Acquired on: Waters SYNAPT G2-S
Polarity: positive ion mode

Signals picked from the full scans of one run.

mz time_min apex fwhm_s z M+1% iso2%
274.092 2.45 6.8e2 20 - - -
562.125 2.45 6.5e2 46 - - -
165.055 2.45 5.9e2 25 - - -
347.157 2.45 5.5e2 25 - - -
221.090 2.45 5.3e2 24 - - -
256.080 2.45 4.9e2 20 - - -
439.046 2.51 6.9e3 17 - - -
445.065 2.51 5.3e3 17 - - -
178.072 2.51 3.2e3 12 - - -
248.994 2.51 2.3e3 12 - - -
296.081 2.51 2.0e3 12 - - -
362.087 2.51 1.6e3 17 - - -
197.025 2.51 9.0e2 29 - - -
191.940 2.51 7.7e2 32 - - -
345.223 2.51 6.0e2 32 - - -
268.910 2.51 5.9e2 25 - - -
507.754 2.57 8.7e2 15 - - -
466.013 2.57 5.8e2 29 - - -
208.943 2.57 5.6e2 25 - - -
202.107 2.65 6.3e3 13 - - -
191.084 2.65 3.6e3 20 - - -
329.025 2.65 3.4e3 29 - - -
344.046 2.65 2.6e3 17 - - -
452.249 2.65 1.0e3 37 - - -
444.031 2.65 8.5e2 37 - - -
342.135 2.65 5.8e2 24 - - -
322.065 2.71 7.6e3 20 - - -
353.039 2.71 3.3e3 25 - - -
181.010 2.71 2.8e3 25 - - -
612.063 2.71 1.8e3 17 - - -
235.016 2.71 1.1e3 20 - - -
460.128 2.71 8.6e2 41 - - -
366.029 2.71 8.1e2 17 - - -
175.002 2.79 7.0e3 25 - - -
140.068 2.79 5.6e3 63 - - -
603.111 2.79 4.8e3 29 - - -
673.088 2.79 3.4e3 20 - - -
191.973 2.79 3.3e3 20 - - -
291.140 2.79 2.5e3 17 - - -
208.975 2.79 2.2e3 25 - - -
